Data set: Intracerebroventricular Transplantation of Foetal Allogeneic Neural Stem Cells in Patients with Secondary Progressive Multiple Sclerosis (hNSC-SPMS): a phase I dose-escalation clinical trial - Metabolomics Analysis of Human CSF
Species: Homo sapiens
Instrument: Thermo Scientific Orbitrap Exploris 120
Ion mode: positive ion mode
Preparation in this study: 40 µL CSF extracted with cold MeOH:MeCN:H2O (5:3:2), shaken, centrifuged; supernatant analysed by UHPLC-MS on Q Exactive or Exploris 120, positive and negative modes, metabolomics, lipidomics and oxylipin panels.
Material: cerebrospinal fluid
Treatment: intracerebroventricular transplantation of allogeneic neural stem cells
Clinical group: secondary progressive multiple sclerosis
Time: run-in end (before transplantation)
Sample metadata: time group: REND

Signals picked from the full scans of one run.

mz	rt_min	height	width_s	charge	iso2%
845.113	3.04	1.9e5	4	1	55
573.147	3.04	9.5e4	2	1	-
729.123	3.04	7.4e4	1	1	36
769.115	3.04	7.2e4	2	1	54
568.192	3.04	5.7e4	2	-	-
727.144	3.05	1.1e5	3	1	53
589.429	3.05	6.6e4	1	-	-
325.271	3.05	5.7e4	4	-	-
644.190	3.05	7.3e5	1	1	38
80.050	3.05	6.9e5	22	-	-
794.207	3.05	4.1e5	2	1	51
745.154	3.05	3.4e5	2	1	45
762.181	3.05	9.0e4	2	1	45
671.221	3.05	4.8e4	1	-	-
113.071	3.06	4.6e5	2	-	-
124.087	3.06	3.5e5	2	-	-
83.060	3.06	2.3e5	1	-	-
778.212	3.06	1.6e5	2	1	51
835.124	3.06	1.0e5	2	1	46
796.077	3.06	9.3e4	10	-	-
141.102	3.06	7.1e4	11	-	-
653.125	3.06	5.1e4	3	1	47
125.071	3.06	4.8e4	17	-	-
783.167	3.06	5.2e5	3	1	48
743.175	3.06	8.5e4	3	1	33
171.149	3.06	8.4e4	21	-	-
545.403	3.06	7.6e4	1	-	-
905.080	3.06	6.3e4	1	1	56
783.069	3.06	6.7e4	9	-	-
744.852	3.06	4.6e4	5	-	-
87.092	3.07	1.2e5	1	-	-
608.877	3.07	1.5e5	11	-	-
370.301	3.07	1.1e5	4	-	-
364.342	3.07	1.0e5	5	-	-
619.099	3.08	6.1e5	2	1	35
614.143	3.08	3.0e5	2	1	32
695.097	3.08	1.4e5	2	1	47
501.377	3.08	1.2e5	2	-	-
690.141	3.08	5.0e4	3	1	-
575.106	3.08	6.6e4	5	-	-
387.133	3.09	3.1e5	1	1	16
420.885	3.09	1.1e5	11	-	-
369.122	3.09	9.4e4	1	-	-
838.839	3.09	7.6e4	5	-	-
208.170	3.10	2.8e5	1	1	-
250.178	3.10	2.3e5	1	1	-
198.185	3.10	2.2e5	1	-	-
503.122	3.10	2.1e5	2	1	-
515.102	3.10	1.7e5	2	1	27
173.132	3.10	1.7e5	1	1	15
237.080	3.10	1.1e5	2	-	-
476.296	3.10	1.1e5	1	-	-
354.337	3.10	1.1e5	1	-	-
498.167	3.10	9.7e4	2	-	-
597.117	3.10	9.4e4	2	-	-
567.116	3.10	7.7e4	1	-	-
431.385	3.10	7.6e4	2	-	-
522.204	3.10	7.5e4	2	-	-
449.114	3.10	6.2e4	1	-	-
807.575	3.10	5.0e4	11	-	-
181.071	3.10	4.8e4	1	-	-
192.151	3.10	4.7e4	1	-	-
845.113	3.11	6.4e5	1	1	59
209.154	3.11	3.8e5	2	1	-
376.319	3.11	3.6e5	2	1	-
244.191	3.11	3.2e5	1	1	-
840.158	3.11	3.1e5	1	1	63
413.324	3.11	2.3e5	2	-	-
102.128	3.11	2.2e5	22	-	-
540.890	3.11	1.9e5	11	-	-
191.143	3.11	1.7e5	1	-	-
266.173	3.11	1.1e5	1	-	-
209.177	3.11	1.0e5	2	-	-
154.990	3.11	1.0e5	21	-	-
424.283	3.11	7.3e4	2	-	-
163.148	3.11	7.3e4	1	-	-
221.175	3.11	7.0e4	2	-	-
871.398	3.11	6.5e4	6	-	-
362.303	3.11	6.0e4	1	-	-
223.988	3.11	4.8e4	22	-	-
805.121	3.11	4.7e4	2	-	-
406.293	3.11	4.5e4	2	-	-
447.100	3.11	4.4e5	2	1	18
429.089	3.11	3.4e5	2	1	18
100.076	3.11	6.5e4	19	-	-
677.177	3.11	4.7e4	1	-	-
469.081	3.11	1.1e5	2	1	-
537.069	3.11	5.6e4	1	-	-
523.322	3.12	5.0e4	1	-	-
182.985	3.12	1.3e5	15	-	-
809.084	3.12	5.4e4	8	1	-
872.400	3.12	5.0e4	7	1	-
103.956	3.13	3.5e5	7	-	-
859.165	3.13	2.1e5	2	1	71
369.298	3.13	1.7e5	2	-	-
135.003	3.13	1.5e5	14	-	-
557.153	3.13	8.7e4	2	-	-
218.920	3.13	7.6e4	14	-	-
796.581	3.13	7.4e4	12	-	-
854.210	3.13	6.9e4	1	-	-
552.197	3.13	2.4e5	2	1	-
98.512	3.13	2.0e5	22	-	-
675.424	3.13	9.8e4	3	1	-
558.154	3.13	5.4e4	2	-	-
709.149	3.14	2.5e5	3	1	46
782.189	3.14	2.3e5	4	1	-
776.233	3.14	2.1e5	3	1	48
101.071	3.14	7.6e4	2	-	-
670.468	3.14	5.6e4	2	1	-
89.507	3.15	1.3e5	21	-	-
781.188	3.15	3.2e5	5	-	-
627.119	3.15	7.5e4	7	-	-
619.134	3.15	4.9e4	2	-	-
521.204	3.15	6.4e5	1	1	14
124.087	3.15	4.1e5	3	-	-
83.060	3.15	2.8e5	4	-	-
763.084	3.15	6.8e4	2	1	36
208.170	3.16	1.2e5	2	-	-
173.132	3.16	7.5e4	2	-	-
191.143	3.16	7.0e4	2	-	-
226.180	3.16	6.3e5	2	1	-
244.191	3.16	5.6e5	2	1	-
209.154	3.16	1.8e5	2	1	-
250.178	3.16	1.8e5	2	-	-
597.117	3.16	1.3e5	1	1	25
221.175	3.16	9.5e4	2	-	-
198.185	3.16	9.2e4	2	-	-
266.173	3.16	8.0e4	2	-	-
476.296	3.16	6.4e4	2	-	-
362.303	3.16	6.2e4	2	-	-
209.177	3.16	5.2e4	2	-	-
556.860	3.17	4.8e4	5	-	-
702.864	3.17	1.5e5	5	-	-
184.986	3.17	6.3e4	14	-	-
498.901	3.18	5.2e5	11	1	5
294.939	3.18	4.9e5	12	-	-
571.168	3.18	3.0e5	1	1	24
472.902	3.18	1.5e5	11	-	-
913.198	3.18	1.5e5	3	-	-
634.877	3.18	1.5e5	11	-	-
770.851	3.18	9.6e4	5	-	-
838.839	3.18	7.7e4	5	-	-
431.917	3.18	7.3e4	11	-	-
915.197	3.18	6.4e4	3	1	-
917.153	3.18	1.3e5	3	1	67
87.092	3.18	1.1e5	1	-	-
488.873	3.18	6.8e4	10	-	-
596.169	3.18	5.2e4	4	1	-
352.898	3.19	9.3e4	11	-	-
764.160	3.19	6.0e4	1	1	68
110.020	3.19	5.1e5	22	-	-
783.167	3.20	6.8e4	3	1	-
635.073	3.20	1.4e5	2	1	42
229.141	3.20	5.9e4	22	-	-
663.140	3.21	1.0e5	2	1	42
597.117	3.21	7.9e4	3	1	39
840.158	3.21	5.6e4	2	1	59
845.113	3.22	7.4e4	2	1	61
521.204	3.22	1.5e5	1	1	-
579.106	3.22	7.6e4	5	1	-
794.207	3.22	5.7e4	2	-	-
715.154	3.22	5.4e4	3	1	37
860.165	3.23	1.3e5	3	1	36
800.163	3.23	1.0e5	2	-	-
859.165	3.23	1.3e5	4	-	-
935.163	3.23	8.2e4	2	1	70
248.148	3.23	6.7e4	2	2	-
83.060	3.24	1.9e5	1	-	-
797.380	3.24	1.5e5	2	1	38
267.268	3.24	5.7e4	2	-	-
635.130	3.24	7.6e5	2	1	34
630.175	3.24	4.9e5	2	1	36
703.117	3.24	3.1e5	2	1	35
657.113	3.24	1.7e5	2	1	33
639.101	3.24	1.5e5	2	1	34
479.371	3.24	1.1e5	2	1	-
725.099	3.24	9.4e4	2	1	32
763.084	3.24	3.3e5	2	1	42
655.104	3.24	9.7e4	2	1	-
785.066	3.24	7.9e4	2	1	46
786.166	3.24	6.8e4	2	1	-
717.079	3.25	7.3e4	2	1	50
778.212	3.25	6.2e4	2	-	-
779.213	3.25	5.1e4	2	1	38
784.168	3.25	1.9e5	2	-	-
664.286	3.26	3.8e5	2	1	29
914.196	3.26	1.3e5	2	-	-
729.152	3.26	7.1e4	2	-	-
775.157	3.26	3.0e5	2	1	44
103.956	3.26	2.4e5	2	-	-
912.198	3.26	1.7e5	2	-	-
110.522	3.26	6.7e4	2	-	-
931.205	3.26	5.4e4	4	1	80
707.169	3.27	5.6e5	3	1	41
145.986	3.27	5.2e5	2	-	-
595.138	3.27	3.9e5	5	-	-
840.157	3.27	6.8e4	1	1	36
667.177	3.27	3.6e5	3	1	36
114.074	3.27	3.6e5	3	-	-
845.113	3.28	1.7e5	1	1	-
617.120	3.28	6.0e5	3	1	23
654.211	3.28	5.0e5	3	-	-
382.045	3.28	1.7e5	1	-	-
614.144	3.29	6.7e5	2	-	-
615.165	3.29	2.3e5	3	-	-
243.071	3.29	1.7e5	3	-	-
225.043	3.29	2.3e5	3	-	-
472.902	3.29	1.7e5	3	-	-
838.839	3.29	1.4e5	3	-	-
770.126	3.29	3.5e5	3	-	-
429.089	3.30	4.7e5	3	-	-
167.055	3.30	4.2e5	2	-	-
190.071	3.30	2.7e5	2	-	-
322.078	3.30	2.6e5	3	-	-
299.079	3.30	2.6e5	2	-	-
430.089	3.30	2.5e5	3	-	-
149.045	3.30	2.4e5	2	-	-
359.029	3.30	2.1e5	3	-	-
375.095	3.30	1.9e5	3	-	-
158.413	3.30	1.7e5	2	-	-
770.852	3.30	1.6e5	3	-	-
431.086	3.30	1.2e5	2	-	-
299.062	3.30	4.8e5	2	-	-
308.026	3.30	4.4e5	3	-	-
769.126	3.30	4.0e5	3	-	-
373.081	3.30	2.9e5	3	-	-
73.047	3.30	2.3e5	2	-	-
596.138	3.30	2.2e5	5	-	-
249.059	3.30	2.1e5	2	-	-
597.136	3.30	1.6e5	5	-	-
264.090	3.31	3.4e5	2	-	-
207.032	3.31	3.1e5	2	-	-
281.052	3.31	2.2e5	3	-	-
691.110	3.31	2.2e5	3	-	-
242.074	3.31	2.1e5	3	-	-
79.029	3.31	2.1e5	3	-	-
227.955	3.31	1.7e5	21	-	-
449.114	3.31	1.5e5	2	-	-
250.056	3.31	1.5e5	3	-	-
771.124	3.31	2.0e5	3	-	-
174.128	3.31	1.8e5	2	-	-
261.131	3.32	1.5e5	2	-	-
114.074	3.32	3.0e5	2	-	-
447.100	3.32	1.6e5	1	-	-
917.153	3.32	1.5e5	3	-	-
537.150	3.32	1.2e5	2	-	-
158.096	3.32	1.1e5	2	-	-
130.159	3.32	1.1e5	2	-	-
668.178	3.32	8.9e4	2	-	-
627.119	3.33	1.9e5	1	-	-
105.954	3.33	1.3e5	2	-	-
503.107	3.33	6.6e4	2	-	-
121.966	3.33	4.8e5	2	-	-
912.198	3.33	1.6e5	1	1	70
67.042	3.33	9.5e4	2	-	-
554.176	3.33	6.4e5	3	1	24
124.087	3.33	5.7e5	1	-	-
99.055	3.33	4.6e5	1	-	-
113.071	3.33	4.1e5	3	-	-
702.214	3.33	2.9e5	2	1	42
686.183	3.33	2.6e5	3	1	32
247.167	3.33	2.5e5	2	-	-
123.079	3.33	1.8e5	2	-	-
101.071	3.33	1.6e5	1	-	-
487.109	3.33	1.6e5	21	-	-
693.117	3.33	1.5e5	2	1	29
667.177	3.33	1.4e5	1	-	-
745.155	3.33	1.3e5	3	-	-
111.092	3.33	1.3e5	2	-	-
880.263	3.33	4.9e4	1	-	-
84.081	3.33	4.7e4	1	-	-
919.153	3.34	8.8e4	2	1	-
145.979	3.34	7.6e4	2	-	-
688.162	3.34	4.5e4	2	-	-
108.068	3.34	5.1e4	1	-	-
661.466	3.35	6.4e4	2	-	-
933.204	3.35	5.0e4	4	-	-
140.068	3.35	2.0e5	3	-	-
341.305	3.36	6.2e5	2	1	-
386.275	3.36	1.3e5	2	2	-
248.148	3.36	1.1e5	4	2	-
267.268	3.36	5.6e4	2	-	-
381.298	3.36	7.5e5	2	1	3
739.607	3.36	1.4e5	2	1	18
449.285	3.36	6.3e4	2	1	-
565.429	3.36	4.7e4	2	-	-
931.203	3.38	6.3e4	2	-	-
845.113	3.38	3.6e5	2	1	67
932.203	3.38	6.1e4	4	-	-
427.221	3.38	5.2e4	20	-	-
619.099	3.38	4.2e5	2	1	30
87.092	3.38	3.0e5	1	-	-
614.143	3.38	2.5e5	2	1	33
840.157	3.38	1.1e5	1	1	69
805.150	3.38	1.0e5	2	1	58
806.244	3.38	7.7e4	1	1	46
799.142	3.38	7.0e4	2	1	53
657.227	3.38	6.6e4	4	-	-
873.161	3.38	5.4e4	2	1	-
103.956	3.39	2.6e5	3	-	-
880.264	3.39	1.2e5	3	1	76
879.169	3.39	1.0e5	3	1	46
701.138	3.39	7.0e4	4	1	32
563.126	3.39	5.7e4	20	-	-
817.194	3.39	3.6e5	4	1	59
723.165	3.39	6.1e4	2	1	43
626.216	3.40	2.4e5	3	1	-
631.172	3.40	1.2e5	3	1	-
655.133	3.40	6.8e4	4	1	-
557.173	3.40	6.6e4	7	-	-
669.156	3.40	4.5e4	2	1	-
702.214	3.40	4.0e5	3	1	42
649.125	3.40	1.1e5	3	1	51
420.885	3.40	8.2e4	19	-	-
878.246	3.40	5.1e4	4	1	-
707.169	3.41	7.8e5	2	1	43
99.055	3.41	6.6e5	1	-	-
124.087	3.41	6.2e5	2	-	-
113.071	3.41	5.8e5	2	-	-
83.060	3.41	4.9e5	2	-	-
101.071	3.41	1.0e5	2	-	-
777.233	3.41	5.7e4	8	-	-
685.187	3.41	6.3e4	4	-	-
925.174	3.41	5.4e4	3	-	-
503.108	3.41	5.1e4	2	-	-
559.096	3.42	1.0e5	2	1	29
521.118	3.42	7.1e4	2	1	-
554.140	3.42	6.0e4	2	-	-
698.500	3.42	4.7e4	3	-	-
675.424	3.42	7.4e5	3	1	13
691.398	3.42	6.8e4	2	1	-
670.468	3.43	4.7e5	3	1	12
103.955	3.43	2.7e5	2	-	-
88.112	3.43	7.2e4	17	-	-
113.071	3.44	7.9e5	1	-	-
99.055	3.44	7.2e5	1	-	-
85.076	3.44	6.8e5	1	-	-
124.087	3.44	6.6e5	1	-	-
83.061	3.44	5.4e5	1	-	-
835.124	3.44	2.2e5	3	1	59
87.092	3.44	2.0e5	2	-	-
126.103	3.44	1.7e5	2	-	-
163.098	3.44	1.6e5	5	-	-
111.092	3.44	1.3e5	1	-	-
101.071	3.44	1.2e5	2	-	-
746.155	3.44	1.0e5	5	1	38
112.087	3.44	1.0e5	2	-	-
179.093	3.44	5.7e4	9	-	-
125.071	3.44	5.5e4	2	-	-
128.118	3.44	2.4e5	2	-	-
693.117	3.44	2.2e5	3	1	31
727.143	3.44	1.1e5	3	1	37
857.106	3.44	5.8e4	3	1	57
488.110	3.44	4.6e4	20	-	-
859.130	3.45	8.8e4	3	1	65
855.175	3.45	5.4e4	4	1	-
854.175	3.45	6.2e4	4	-	-
940.230	3.46	5.0e4	3	1	69
688.162	3.46	9.9e4	3	1	-
877.160	3.47	1.0e5	3	1	-
776.233	3.47	7.8e4	8	-	-
799.141	3.47	6.3e4	1	1	51
124.087	3.47	4.3e5	1	-	-
83.060	3.47	3.9e5	1	-	-
87.092	3.47	1.9e5	1	-	-
761.202	3.47	5.9e4	5	1	-
171.149	3.48	7.2e4	18	-	-
103.956	3.48	2.5e5	3	-	-
474.940	3.49	4.8e4	14	-	-
83.060	3.49	3.6e5	1	-	-
87.092	3.49	1.2e5	1	-	-
101.071	3.49	9.6e4	1	-	-
760.202	3.49	8.3e4	6	-	-
99.055	3.50	5.4e5	2	-	-
124.087	3.50	3.8e5	1	-	-
499.905	3.50	5.2e4	16	1	-
671.135	3.50	5.2e4	2	1	-
765.157	3.50	4.6e4	4	-	-
89.507	3.51	1.6e5	15	-	-
216.923	3.51	1.5e5	20	-	-
123.964	3.51	3.2e5	14	-	-
103.956	3.51	2.7e5	3	-	-
488.873	3.51	7.3e4	12	-	-
738.305	3.51	1.6e5	4	1	47
524.129	3.51	1.2e5	3	1	26
743.260	3.52	3.3e5	4	1	42
529.085	3.52	2.0e5	3	1	30
718.208	3.52	6.9e4	2	-	-
507.103	3.52	6.2e4	2	-	-
463.131	3.52	4.1e5	17	-	-
889.233	3.52	2.1e5	6	1	63
594.159	3.52	1.4e5	2	-	-
313.274	3.52	1.4e5	1	-	-
429.089	3.52	8.4e4	4	-	-
950.286	3.52	7.2e4	5	1	-
669.175	3.52	6.6e4	4	-	-
431.068	3.52	5.7e4	2	-	-
124.087	3.53	3.3e5	2	-	-
83.060	3.53	2.9e5	1	-	-
87.092	3.53	2.0e5	1	-	-
